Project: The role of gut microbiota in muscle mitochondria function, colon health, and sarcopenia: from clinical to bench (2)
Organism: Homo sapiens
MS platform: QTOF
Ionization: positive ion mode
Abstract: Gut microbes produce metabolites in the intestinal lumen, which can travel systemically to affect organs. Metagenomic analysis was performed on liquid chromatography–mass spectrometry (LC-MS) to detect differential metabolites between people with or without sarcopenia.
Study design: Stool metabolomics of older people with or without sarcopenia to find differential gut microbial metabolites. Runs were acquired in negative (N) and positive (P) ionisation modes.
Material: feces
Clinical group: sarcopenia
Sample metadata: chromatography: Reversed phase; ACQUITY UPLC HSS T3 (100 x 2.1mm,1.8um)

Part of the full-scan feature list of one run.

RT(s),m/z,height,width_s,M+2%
335,903.8,1.2e3,3,-
335,727.4,1.1e3,3,-
335,728.5,1.1e3,3,-
335,727.6,9.8e2,3,-
335,903.1,9.7e2,3,-
335,728.6,9.2e2,2,-
335,905.3,8.2e2,3,-
335,727.9,7.3e2,3,-
335,910.1,6.0e2,3,-
335,921.1,5.8e2,3,-
335,908.8,5.6e2,2,-
335,726.1,5.3e2,3,-
335,731.5,4.4e2,2,-
335,735.7,3.9e2,2,-
335,736.3,1.6e3,3,26
335,914.3,1.6e3,3,-
335,736.1,1.3e3,3,-
335,916.1,1.2e3,3,-
335,914.8,1.0e3,3,-
335,737.0,1.0e3,3,-
335,736.5,9.9e2,3,-
335,735.1,8.8e2,3,-
335,735.3,8.5e2,3,-
335,916.3,8.5e2,3,-
335,735.9,7.9e2,2,-
335,914.1,7.7e2,3,-
335,736.7,7.3e2,2,-
335,736.8,7.3e2,3,-
335,735.5,7.2e2,3,-
335,925.1,6.7e2,3,-
335,726.7,6.7e2,2,-
335,744.3,6.5e2,3,-
335,919.6,6.4e2,2,-
335,752.6,6.1e2,2,-
335,734.9,4.9e2,3,-
335,749.1,4.9e2,2,-
335,726.9,4.8e2,2,-
335,932.0,4.6e2,2,-
335,616.4,4.3e2,2,-
335,740.4,3.8e2,2,-
335,623.7,3.7e2,2,-
335,730.6,3.4e2,2,-
336,926.6,1.9e3,3,21
336,926.8,1.8e3,3,21
336,927.1,1.6e3,3,-
336,925.3,1.3e3,3,-
336,925.6,1.3e3,3,-
336,925.8,1.2e3,3,-
336,745.1,1.2e3,3,-
336,744.9,1.2e3,3,-
336,936.3,1.0e3,3,-
336,745.3,9.7e2,3,-
336,743.9,9.5e2,3,-
336,754.7,9.0e2,3,-
336,744.1,8.7e2,3,-
336,753.5,8.5e2,3,-
336,745.9,8.2e2,3,-
336,744.7,8.0e2,4,-
336,752.7,8.0e2,3,-
336,927.3,7.2e2,3,-
336,926.1,6.5e2,2,-
336,936.1,5.7e2,2,-
336,745.5,5.5e2,2,-
336,223.1,5.3e2,3,-
336,942.8,5.2e2,2,-
336,744.5,5.0e2,2,-
336,755.3,4.8e2,2,-
336,920.5,4.7e2,2,-
336,930.8,4.6e2,2,-
336,931.8,4.5e2,2,-
336,749.2,4.5e2,2,-
336,930.6,4.5e2,2,-
336,941.8,4.3e2,2,-
336,743.7,4.3e2,3,-
336,931.1,3.8e2,2,-
336,920.0,3.6e2,2,-
336,631.1,3.4e2,2,-
336,941.6,3.4e2,2,-
336,757.1,2.8e2,2,-
336,937.6,1.7e3,3,-
336,937.8,1.6e3,3,-
336,753.9,1.2e3,3,-
336,936.6,1.2e3,3,-
336,753.7,1.1e3,3,27
336,949.1,1.0e3,3,-
336,938.1,1.0e3,3,-
336,752.9,8.5e2,3,-
336,938.3,8.0e2,3,-
336,936.8,8.0e2,3,-
336,753.1,5.9e2,2,-
336,761.9,5.6e2,2,-
336,758.1,3.8e2,2,-
336,414.3,3.6e2,6,-
336,766.7,3.5e2,2,-
336,766.5,2.4e2,2,-
337,948.6,1.5e3,3,25
337,948.8,1.5e3,3,25
337,762.6,1.2e3,3,-
337,771.3,1.1e3,3,-
337,762.7,1.1e3,3,-
